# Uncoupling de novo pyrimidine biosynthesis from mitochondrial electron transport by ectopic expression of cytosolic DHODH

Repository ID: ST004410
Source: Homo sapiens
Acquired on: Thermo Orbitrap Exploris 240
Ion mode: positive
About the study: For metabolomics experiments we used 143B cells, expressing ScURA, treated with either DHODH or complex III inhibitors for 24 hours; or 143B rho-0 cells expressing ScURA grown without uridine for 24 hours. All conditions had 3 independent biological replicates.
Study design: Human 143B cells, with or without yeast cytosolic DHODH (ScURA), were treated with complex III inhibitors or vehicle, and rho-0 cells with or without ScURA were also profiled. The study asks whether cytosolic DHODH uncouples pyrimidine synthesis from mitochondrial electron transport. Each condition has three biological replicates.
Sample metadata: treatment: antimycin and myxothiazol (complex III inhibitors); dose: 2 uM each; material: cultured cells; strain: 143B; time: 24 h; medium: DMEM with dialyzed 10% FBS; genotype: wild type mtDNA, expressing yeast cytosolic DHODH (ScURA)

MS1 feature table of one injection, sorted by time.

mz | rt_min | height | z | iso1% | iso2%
130.055 | 7.68 | 4.0e5 | - | - | -
386.069 | 7.68 | 2.1e5 | - | - | -
268.139 | 7.68 | 1.8e5 | - | - | -
336.275 | 7.68 | 8.6e4 | - | - | -
454.160 | 7.70 | 3.3e5 | - | - | -
77.023 | 7.70 | 2.8e5 | - | - | -
133.061 | 7.70 | 2.7e5 | - | - | -
146.092 | 7.70 | 1.1e5 | - | - | -
639.152 | 7.70 | 9.2e4 | - | - | -
101.107 | 7.70 | 7.9e4 | - | - | -
114.091 | 7.72 | 1.8e5 | - | - | -
659.139 | 7.72 | 1.7e5 | - | - | -
72.081 | 7.72 | 1.7e5 | - | - | -
177.033 | 7.72 | 1.6e5 | - | - | -
364.011 | 7.72 | 1.4e5 | - | - | -
196.118 | 7.72 | 1.0e5 | - | - | -
286.151 | 7.73 | 1.8e5 | - | - | -
68.353 | 7.73 | 1.5e5 | - | - | -
618.174 | 7.73 | 1.4e5 | - | - | -
116.071 | 7.73 | 1.3e5 | - | - | -
332.186 | 7.73 | 1.1e5 | - | - | -
179.049 | 7.75 | 6.5e5 | - | - | -
77.023 | 7.75 | 3.5e5 | - | - | -
233.059 | 7.75 | 3.4e5 | - | - | -
289.049 | 7.75 | 2.9e5 | - | - | -
340.028 | 7.75 | 1.7e5 | - | - | -
396.332 | 7.75 | 1.6e5 | - | - | -
847.183 | 7.75 | 1.5e5 | - | - | -
304.162 | 7.75 | 1.4e5 | - | - | -
290.081 | 7.75 | 1.1e5 | - | - | -
139.018 | 7.75 | 7.9e4 | - | - | -
630.186 | 7.75 | 6.8e4 | - | - | -
309.089 | 7.76 | 1.0e6 | - | - | -
306.076 | 7.76 | 3.7e5 | - | - | -
272.172 | 7.76 | 3.3e5 | - | - | -
144.982 | 7.76 | 2.8e5 | - | - | -
76.021 | 7.76 | 2.8e5 | - | - | -
225.196 | 7.76 | 2.0e5 | - | - | -
329.005 | 7.76 | 1.8e5 | - | - | -
162.022 | 7.76 | 1.4e5 | - | - | -
245.059 | 7.76 | 1.3e5 | - | - | -
279.159 | 7.76 | 1.2e5 | - | - | -
291.065 | 7.76 | 1.2e5 | - | - | -
501.169 | 7.76 | 1.1e5 | - | - | -
264.055 | 7.76 | 1.0e5 | - | - | -
637.157 | 7.78 | 9.3e5 | 1 | 28 | -
519.179 | 7.78 | 8.8e5 | 1 | 23 | -
798.242 | 7.78 | 3.9e5 | 1 | 52 | -
617.170 | 7.78 | 3.2e5 | - | - | -
105.074 | 7.78 | 2.9e5 | - | - | -
551.124 | 7.78 | 2.2e5 | - | - | -
102.128 | 7.78 | 1.0e5 | - | - | -
176.971 | 7.78 | 8.7e4 | - | - | -
308.082 | 7.79 | 4.7e5 | - | - | -
86.096 | 7.79 | 2.9e5 | - | - | -
515.135 | 7.79 | 1.4e5 | - | - | -
809.232 | 7.79 | 1.2e5 | - | - | -
344.228 | 7.79 | 1.1e5 | - | - | -
184.050 | 7.79 | 9.5e4 | - | - | -
263.054 | 7.81 | 3.6e5 | - | - | -
244.166 | 7.81 | 2.5e5 | - | - | -
277.199 | 7.81 | 2.3e5 | - | - | -
98.984 | 7.81 | 2.1e5 | - | - | -
88.076 | 7.81 | 1.6e5 | - | - | -
312.166 | 7.81 | 1.2e5 | - | - | -
513.128 | 7.81 | 1.0e5 | - | - | -
184.118 | 7.81 | 8.4e4 | - | - | -
220.133 | 7.81 | 8.3e4 | - | - | -
98.984 | 7.81 | 7.4e4 | - | - | -
118.086 | 7.83 | 1.2e6 | - | - | -
86.060 | 7.83 | 8.7e5 | - | - | -
87.044 | 7.83 | 8.1e5 | - | - | -
820.224 | 7.83 | 2.3e5 | - | - | -
144.066 | 7.83 | 1.8e5 | - | - | -
271.227 | 7.83 | 1.8e5 | - | - | -
235.129 | 7.83 | 1.6e5 | - | - | -
233.077 | 7.83 | 1.5e5 | - | - | -
329.193 | 7.83 | 1.4e5 | - | - | -
148.097 | 7.83 | 1.3e5 | - | - | -
212.053 | 7.84 | 2.8e5 | - | - | -
149.057 | 7.84 | 2.7e5 | - | - | -
298.097 | 7.84 | 1.6e5 | - | - | -
768.123 | 7.84 | 1.2e5 | - | - | -
134.045 | 7.84 | 9.8e4 | - | - | -
361.183 | 7.86 | 1.0e6 | 1 | 15 | -
352.125 | 7.86 | 1.4e5 | - | - | -
298.186 | 7.86 | 7.8e4 | - | - | -
360.150 | 7.86 | 7.3e4 | - | - | -
234.077 | 7.87 | 3.2e5 | - | - | -
523.147 | 7.87 | 3.1e5 | - | - | -
352.055 | 7.87 | 2.0e5 | - | - | -
217.107 | 7.87 | 1.2e5 | - | - | -
147.081 | 7.89 | 4.2e5 | - | - | -
238.045 | 7.89 | 3.7e5 | - | - | -
395.119 | 7.89 | 2.7e5 | - | - | -
101.060 | 7.89 | 1.9e5 | - | - | -
365.105 | 7.89 | 1.9e5 | - | - | -
545.129 | 7.89 | 1.8e5 | - | - | -
256.176 | 7.89 | 1.4e5 | - | - | -
378.285 | 7.89 | 1.0e5 | - | - | -
